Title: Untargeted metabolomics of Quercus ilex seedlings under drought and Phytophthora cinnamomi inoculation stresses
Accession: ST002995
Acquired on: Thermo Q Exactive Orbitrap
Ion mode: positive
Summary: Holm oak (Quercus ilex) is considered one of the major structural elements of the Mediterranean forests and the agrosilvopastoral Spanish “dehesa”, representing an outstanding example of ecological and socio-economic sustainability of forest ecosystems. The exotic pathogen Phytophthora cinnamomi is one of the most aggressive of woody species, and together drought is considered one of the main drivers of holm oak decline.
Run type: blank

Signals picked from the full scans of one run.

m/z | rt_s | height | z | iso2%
113.0958 | 588 | 5.6e5 | - | -
320.2556 | 588 | 3.6e5 | - | -
285.2420 | 588 | 2.1e5 | - | -
262.9921 | 588 | 1.9e5 | - | -
111.0803 | 588 | 1.9e5 | - | -
315.1926 | 588 | 2.0e6 | 1 | -
411.0931 | 588 | 1.5e6 | 1 | 21
357.1580 | 588 | 1.5e6 | - | -
310.2369 | 588 | 7.2e5 | - | -
363.1750 | 588 | 5.3e5 | - | -
152.0081 | 588 | 3.7e5 | - | -
389.1112 | 588 | 3.5e5 | - | -
119.9818 | 588 | 2.8e5 | - | -
297.0822 | 588 | 2.7e5 | - | -
259.1900 | 588 | 2.6e5 | - | -
331.1669 | 588 | 2.5e5 | - | -
107.0490 | 588 | 2.4e5 | - | -
167.1066 | 588 | 2.3e5 | - | -
414.2691 | 588 | 2.1e5 | - | -
357.2610 | 588 | 2.1e5 | - | -
560.8710 | 588 | 1.9e5 | - | -
139.1116 | 588 | 9.7e5 | - | -
573.3391 | 588 | 8.4e5 | 1 | -
121.1010 | 588 | 5.1e5 | - | -
318.2634 | 588 | 4.3e5 | - | -
217.1432 | 588 | 3.9e5 | - | -
171.1376 | 588 | 3.6e5 | - | -
567.3862 | 588 | 3.2e5 | - | -
223.1664 | 588 | 2.2e5 | - | -
268.0822 | 588 | 8.8e5 | - | -
302.2324 | 588 | 5.5e5 | - | -
223.0632 | 588 | 2.2e5 | - | -
193.0554 | 588 | 2.1e5 | - | -
149.0070 | 589 | 9.0e5 | - | -
305.1307 | 589 | 4.0e5 | - | -
255.1928 | 589 | 4.0e5 | - | -
116.9814 | 589 | 9.7e5 | - | -
349.2343 | 589 | 3.1e5 | - | -
325.2347 | 589 | 2.1e5 | - | -
291.1928 | 589 | 2.1e5 | - | -
206.0446 | 589 | 1.9e5 | - | -
107.0701 | 589 | 2.4e5 | - | -
283.1496 | 589 | 2.2e5 | - | -
127.0344 | 590 | 1.9e5 | - | -
253.2136 | 590 | 2.5e5 | - | -
270.3154 | 590 | 2.7e5 | - | -
133.9725 | 590 | 2.2e5 | - | -
164.1278 | 590 | 2.1e5 | - | -
237.0740 | 590 | 2.0e5 | - | -
116.9901 | 591 | 8.0e5 | - | -
325.1771 | 591 | 4.4e5 | - | -
371.2398 | 591 | 4.3e5 | - | -
316.2116 | 591 | 2.0e5 | - | -
395.1373 | 591 | 1.9e5 | - | -
304.2479 | 591 | 1.1e6 | - | -
111.1166 | 591 | 1.1e6 | - | -
287.2214 | 591 | 6.5e5 | - | -
119.9816 | 591 | 2.7e5 | - | -
271.2261 | 591 | 2.1e5 | - | -
223.1300 | 591 | 1.9e5 | - | -
367.2452 | 592 | 1.9e5 | - | -
116.9819 | 592 | 9.4e5 | - | -
249.1821 | 592 | 5.7e5 | - | -
225.1819 | 592 | 3.1e5 | - | -
308.2792 | 592 | 2.9e5 | - | -
227.2001 | 592 | 2.8e5 | - | -
393.2607 | 592 | 3.1e5 | - | -
291.2527 | 592 | 2.8e5 | - | -
151.0961 | 592 | 2.2e5 | - | -
289.1768 | 592 | 2.0e5 | - | -
256.2994 | 593 | 2.7e5 | - | -
265.1770 | 593 | 2.2e5 | - | -
143.0686 | 593 | 2.1e5 | - | -
133.0291 | 593 | 2.0e5 | - | -
113.0594 | 593 | 2.0e5 | - | -
198.9849 | 593 | 1.9e5 | - | -
357.2606 | 593 | 1.5e6 | 1 | -
293.1742 | 593 | 7.1e5 | - | -
279.2292 | 593 | 3.4e5 | - | -
352.3052 | 593 | 3.3e5 | - | -
335.2786 | 593 | 2.7e5 | - | -
286.3100 | 593 | 2.2e5 | - | -
355.3677 | 594 | 9.5e5 | 1 | -
178.9996 | 594 | 1.9e5 | - | -
242.2838 | 594 | 1.8e6 | 1 | -
297.2033 | 595 | 1.6e6 | 1 | -
401.2868 | 595 | 1.4e6 | 1 | -
427.3024 | 595 | 3.9e5 | - | -
396.3314 | 595 | 2.5e5 | - | -
139.1116 | 595 | 2.0e5 | - | -
269.2083 | 595 | 1.6e6 | 1 | -
440.3576 | 595 | 3.2e5 | - | -
287.2214 | 595 | 8.9e5 | - | -
445.3129 | 595 | 8.5e5 | - | -
266.2476 | 595 | 3.6e5 | - | -
152.0081 | 595 | 3.4e5 | - | -
247.2262 | 595 | 2.8e5 | - | -
325.1771 | 595 | 1.9e5 | - | -
395.2762 | 595 | 5.7e5 | - | -
317.2082 | 595 | 5.7e5 | - | -
119.9818 | 595 | 2.8e5 | - | -
167.9825 | 595 | 2.5e5 | - | -
174.0286 | 595 | 2.4e5 | - | -
136.1119 | 595 | 2.0e5 | - | -
181.0000 | 595 | 1.9e5 | - | -
489.3389 | 596 | 5.1e5 | - | -
177.0909 | 596 | 2.6e5 | - | -
403.2321 | 596 | 9.3e5 | - | -
116.9900 | 596 | 8.2e5 | - | -
305.2082 | 596 | 4.0e5 | - | -
484.3837 | 596 | 3.9e5 | - | -
533.3650 | 596 | 3.7e5 | - | -
458.3468 | 596 | 3.4e5 | - | -
323.1976 | 596 | 2.8e5 | - | -
528.4101 | 596 | 2.5e5 | - | -
206.0445 | 596 | 2.0e5 | - | -
234.9578 | 596 | 1.9e5 | - | -
441.1882 | 596 | 2.8e5 | - | -
161.9856 | 596 | 2.1e5 | - | -
213.0730 | 596 | 1.9e5 | - | -
400.3413 | 597 | 3.5e5 | - | -
210.0065 | 597 | 2.6e5 | - | -
167.9877 | 597 | 2.5e5 | - | -
304.2994 | 597 | 2.1e5 | - | -
361.2342 | 597 | 4.3e5 | - | -
301.1628 | 597 | 3.7e5 | - | -
263.1977 | 597 | 6.7e5 | - | -
301.1228 | 597 | 2.4e5 | - | -
241.2159 | 597 | 2.4e5 | - | -
293.1508 | 597 | 2.2e5 | - | -
197.1145 | 597 | 2.0e5 | - | -
393.3078 | 598 | 1.3e6 | 1 | -
371.3262 | 598 | 9.4e5 | 1 | -
393.2606 | 598 | 3.3e5 | - | -
281.2460 | 598 | 3.0e5 | - | -
119.0602 | 598 | 2.1e5 | - | -
217.1583 | 598 | 2.0e5 | - | -
171.0330 | 598 | 2.0e5 | - | -
109.0646 | 598 | 2.0e5 | - | -
353.2657 | 598 | 1.9e6 | 1 | -
116.9816 | 598 | 8.9e5 | - | -
149.0070 | 598 | 7.6e5 | - | -
367.3677 | 598 | 6.9e5 | - | -
405.2604 | 598 | 4.5e5 | - | -
141.0900 | 598 | 2.4e5 | - | -
397.2920 | 599 | 9.9e5 | 1 | -
116.9819 | 599 | 9.2e5 | - | -
98.9611 | 599 | 3.4e5 | - | -
392.3130 | 599 | 3.0e5 | - | -
306.2479 | 599 | 2.2e5 | - | -
311.1259 | 599 | 1.0e6 | - | -
351.2500 | 599 | 3.8e5 | - | -
265.2134 | 599 | 2.3e5 | - | -
449.2867 | 600 | 4.7e5 | - | -
493.3128 | 600 | 4.3e5 | - | -
339.2500 | 600 | 3.4e5 | - | -
119.9815 | 600 | 2.9e5 | - | -
267.1565 | 600 | 2.3e5 | - | -
367.2451 | 600 | 2.1e5 | - | -
141.0499 | 600 | 1.9e5 | - | -
489.3391 | 600 | 1.9e5 | - | -
394.3285 | 600 | 1.8e6 | 1 | -
322.2713 | 600 | 4.9e5 | - | -
372.3467 | 600 | 2.5e5 | - | -
168.0078 | 600 | 2.3e5 | - | -
178.9997 | 600 | 2.2e5 | - | -
377.3022 | 600 | 5.5e5 | - | -
537.3392 | 600 | 3.8e5 | - | -
581.3651 | 600 | 3.5e5 | - | -
428.3727 | 600 | 3.2e5 | - | -
155.1063 | 600 | 2.4e5 | - | -
869.4224 | 600 | 2.3e5 | - | -
607.2448 | 601 | 9.0e5 | - | -
149.0168 | 601 | 8.9e5 | - | -
133.0394 | 601 | 2.5e5 | - | -
130.9650 | 601 | 5.9e5 | - | -
280.2244 | 601 | 3.9e5 | - | -
297.2033 | 601 | 3.0e5 | - | -
119.9815 | 601 | 3.0e5 | - | -
341.2293 | 601 | 2.6e5 | - | -
625.3917 | 601 | 2.6e5 | - | -
133.0394 | 601 | 2.4e5 | - | -
97.0282 | 601 | 2.1e5 | - | -
669.4178 | 601 | 2.1e5 | - | -
201.1189 | 601 | 2.0e5 | - | -
497.2867 | 602 | 2.7e5 | - | -
255.2316 | 602 | 3.6e5 | - | -
310.1998 | 602 | 2.5e5 | - | -
343.1310 | 602 | 2.0e5 | - | -
569.2891 | 602 | 7.2e5 | 1 | -
341.2080 | 602 | 2.5e5 | - | -
123.1165 | 602 | 1.9e5 | - | -
586.3156 | 602 | 7.7e5 | 1 | -
274.1589 | 602 | 4.1e5 | - | -
608.2483 | 602 | 3.6e5 | - | -
233.1468 | 602 | 2.9e5 | - | -
293.2446 | 602 | 2.8e5 | - | -
459.2626 | 602 | 2.1e5 | - | -
267.1200 | 602 | 2.0e5 | - | -
331.2084 | 602 | 1.9e5 | - | -
151.1114 | 602 | 1.9e5 | - | -
357.2994 | 603 | 7.1e5 | - | -
653.2414 | 603 | 4.0e5 | - | -
119.9818 | 603 | 2.7e5 | - | -
141.0901 | 603 | 2.5e5 | - | -
113.0594 | 603 | 1.9e5 | - | -
320.2556 | 603 | 1.3e6 | 1 | -
152.0081 | 603 | 3.6e5 | - | -
725.3652 | 604 | 1.4e6 | 1 | -
322.2713 | 604 | 3.7e5 | - | -
440.4091 | 604 | 2.5e5 | - | -
111.0803 | 604 | 1.9e5 | - | -
357.1465 | 604 | 5.0e5 | - | -
227.2001 | 604 | 4.4e5 | - | -
386.3776 | 604 | 2.0e5 | - | -
116.9818 | 604 | 9.1e5 | - | -
572.4512 | 604 | 3.0e5 | - | -
109.0627 | 604 | 2.2e5 | - | -
116.9479 | 604 | 2.0e5 | - | -
198.9849 | 604 | 2.0e5 | - | -
329.1717 | 605 | 7.0e5 | - | -
148.9739 | 605 | 2.0e5 | - | -
174.0815 | 605 | 1.9e5 | - | -
180.9999 | 605 | 2.2e5 | - | -
125.0387 | 605 | 2.0e5 | - | -
89.1152 | 605 | 1.9e5 | - | -
267.1927 | 606 | 4.5e5 | - | -
228.2319 | 606 | 6.7e5 | - | -
250.2137 | 606 | 4.8e5 | - | -
371.2763 | 606 | 3.8e5 | - | -
415.3023 | 606 | 3.8e5 | - | -
392.3128 | 606 | 2.8e5 | - | -
136.1119 | 606 | 2.4e5 | - | -
331.2086 | 606 | 2.3e5 | - | -
116.9928 | 606 | 2.1e5 | - | -
374.3776 | 607 | 2.9e5 | - | -
459.3286 | 607 | 2.8e5 | - | -
138.0912 | 607 | 2.3e5 | - | -
238.9069 | 607 | 2.1e5 | - | -
216.9556 | 607 | 1.9e5 | - | -
155.0007 | 607 | 2.7e5 | - | -
120.1016 | 607 | 2.3e5 | - | -
270.9100 | 607 | 2.1e5 | - | -
150.0179 | 607 | 2.0e5 | - | -
173.0416 | 607 | 1.9e5 | - | -
325.2348 | 607 | 2.3e5 | - | -
322.2431 | 607 | 2.1e5 | - | -
346.9572 | 607 | 2.1e5 | - | -
307.2240 | 608 | 1.7e6 | 1 | -
285.2421 | 608 | 3.7e5 | - | -
151.0962 | 608 | 1.9e5 | - | -
353.2657 | 608 | 1.2e6 | 1 | -
287.2214 | 608 | 2.3e5 | - | -
307.1887 | 608 | 2.1e5 | - | -
133.0395 | 608 | 2.1e5 | - | -
143.0679 | 608 | 2.1e5 | - | -
116.9819 | 609 | 9.1e5 | - | -
311.2187 | 609 | 4.0e5 | - | -
267.1200 | 609 | 1.9e5 | - | -
143.9503 | 609 | 1.9e5 | - | -
394.3286 | 609 | 1.8e6 | 1 | -
319.2240 | 609 | 7.1e5 | - | -
267.2680 | 609 | 2.3e5 | - | -
305.2083 | 609 | 2.0e5 | - | -
386.2955 | 609 | 1.9e5 | - | -
372.3467 | 609 | 2.5e5 | - | -
430.3213 | 609 | 2.5e5 | - | -
235.2052 | 609 | 2.3e5 | - | -
177.0909 | 609 | 2.1e5 | - | -
116.9815 | 609 | 9.4e5 | - | -
651.3284 | 609 | 8.0e5 | 1 | -
355.2452 | 609 | 3.8e5 | - | -
512.4150 | 609 | 3.3e5 | - | -
468.3889 | 609 | 2.8e5 | - | -
223.1664 | 609 | 2.7e5 | - | -
311.2942 | 609 | 2.6e5 | - | -
241.2158 | 609 | 2.3e5 | - | -
333.2759 | 610 | 1.0e6 | - | -
119.9817 | 610 | 2.8e5 | - | -
133.0291 | 610 | 2.1e5 | - | -
298.3464 | 610 | 4.1e5 | - | -
399.2710 | 610 | 3.9e5 | - | -
269.0970 | 610 | 1.9e5 | - | -
313.2733 | 610 | 7.2e5 | - | -
299.2576 | 610 | 4.7e5 | - | -
338.2656 | 610 | 4.2e5 | - | -
395.2762 | 610 | 4.1e5 | - | -
556.4413 | 610 | 3.7e5 | - | -
239.1975 | 610 | 3.2e5 | - | -
644.4940 | 610 | 2.5e5 | - | -
297.2035 | 610 | 2.4e5 | - | -
349.2344 | 610 | 2.3e5 | - | -
310.2004 | 610 | 2.2e5 | - | -
371.1009 | 610 | 2.2e5 | - | -
136.9308 | 610 | 2.1e5 | - | -
241.1043 | 610 | 1.9e5 | - | -
271.1577 | 611 | 4.2e5 | - | -
443.2974 | 611 | 2.8e5 | - | -
402.2584 | 611 | 2.8e5 | - | -
138.0548 | 611 | 2.4e5 | - | -
317.1633 | 611 | 3.2e5 | - | -
331.2086 | 611 | 2.4e5 | - | -
223.2052 | 611 | 2.1e5 | - | -
284.3308 | 611 | 5.8e5 | - | -
263.1977 | 612 | 5.5e5 | - | -
127.0476 | 612 | 3.0e5 | - | -
159.9671 | 612 | 2.2e5 | - | -
273.1671 | 612 | 3.2e5 | - | -
271.1514 | 612 | 2.1e5 | - | -
199.1690 | 612 | 2.0e5 | - | -
171.0330 | 612 | 1.9e5 | - | -
283.2240 | 612 | 6.1e5 | - | -
174.0815 | 612 | 2.1e5 | - | -
150.0178 | 612 | 1.9e5 | - | -
244.9098 | 612 | 1.9e5 | - | -
485.1118 | 613 | 1.3e6 | 1 | 26
369.3835 | 613 | 4.7e5 | - | -
133.9725 | 613 | 2.2e5 | - | -
133.0395 | 613 | 2.1e5 | - | -
342.2692 | 613 | 1.9e5 | - | -
130.9650 | 613 | 5.5e5 | - | -
463.1298 | 613 | 3.0e5 | - | -
107.0701 | 613 | 1.9e5 | - | -
148.9738 | 613 | 2.0e5 | - | -
223.0632 | 613 | 2.0e5 | - | -
327.2503 | 614 | 3.9e5 | - | -
486.3783 | 614 | 2.8e5 | - | -
275.1978 | 614 | 2.4e5 | - | -
267.1200 | 614 | 2.1e5 | - | -
331.2239 | 614 | 9.6e5 | - | -
428.3725 | 614 | 3.6e5 | - | -
424.2711 | 614 | 3.2e5 | - | -
446.2845 | 614 | 2.8e5 | - | -
133.0395 | 614 | 2.4e5 | - | -
474.3477 | 614 | 2.3e5 | - | -
178.9829 | 614 | 2.1e5 | - | -
149.0070 | 614 | 9.2e5 | - | -
477.2241 | 614 | 2.9e5 | - | -
468.2975 | 614 | 2.6e5 | - | -
251.1249 | 614 | 2.3e5 | - | -
371.2766 | 614 | 2.3e5 | - | -
171.1376 | 614 | 2.0e5 | - | -
235.2052 | 615 | 9.2e5 | - | -
427.2448 | 615 | 4.6e5 | - | -
380.2457 | 615 | 3.1e5 | - | -
193.0831 | 615 | 2.7e5 | - | -
313.2733 | 615 | 2.4e5 | - | -
243.1061 | 615 | 2.1e5 | - | -
89.1152 | 615 | 2.0e5 | - | -
436.3444 | 615 | 2.0e5 | - | -
345.2370 | 615 | 4.2e5 | - | -
146.9119 | 615 | 3.0e5 | - | -
97.0971 | 615 | 2.5e5 | - | -
141.0907 | 615 | 2.5e5 | - | -
628.8581 | 615 | 2.5e5 | - | -
265.2523 | 615 | 2.3e5 | - | -
693.4747 | 615 | 2.2e5 | - | -
600.4671 | 615 | 2.1e5 | - | -
415.3024 | 615 | 2.1e5 | - | -
83.0102 | 615 | 2.0e5 | - | -
135.0802 | 615 | 5.5e5 | - | -
223.1300 | 615 | 2.7e5 | - | -
199.0574 | 615 | 2.6e5 | - | -
152.0458 | 615 | 2.5e5 | - | -
197.0418 | 615 | 2.5e5 | - | -
421.7937 | 615 | 2.4e5 | - | -
217.0319 | 615 | 2.2e5 | - | -
119.0853 | 616 | 4.5e5 | - | -
298.9149 | 616 | 2.3e5 | - | -
136.1120 | 616 | 2.0e5 | - | -
375.2501 | 616 | 7.2e5 | - | -
281.2084 | 616 | 5.3e5 | - | -
382.4404 | 616 | 2.9e5 | - | -
307.2603 | 616 | 8.3e5 | - | -
343.1877 | 616 | 3.1e5 | - | -
331.2085 | 616 | 2.9e5 | - | -
120.9589 | 616 | 1.9e5 | - | -
419.2760 | 616 | 4.9e5 | - | -
371.1011 | 616 | 3.0e5 | - | -
304.9323 | 616 | 2.6e5 | - | -
355.2448 | 616 | 2.4e5 | - | -
262.9157 | 616 | 2.0e5 | - | -
425.1085 | 617 | 4.0e5 | - | -
352.2454 | 617 | 2.8e5 | - | -
89.0595 | 617 | 2.0e5 | - | -
194.9796 | 617 | 1.9e5 | - | -
116.9818 | 617 | 9.5e5 | - | -
253.2133 | 617 | 5.2e5 | - | -
463.3024 | 617 | 3.6e5 | - | -
399.2711 | 617 | 3.5e5 | - | -
507.3286 | 617 | 2.6e5 | - | -
136.9309 | 617 | 2.1e5 | - | -
156.0417 | 617 | 1.9e5 | - | -
250.0858 | 618 | 3.2e5 | - | -
309.2761 | 618 | 3.0e5 | - | -
166.0641 | 618 | 2.9e5 | - | -
269.1356 | 618 | 2.1e5 | - | -
384.1929 | 618 | 1.9e6 | 1 | -
316.2116 | 618 | 2.3e5 | - | -
311.2191 | 618 | 2.0e5 | - | -
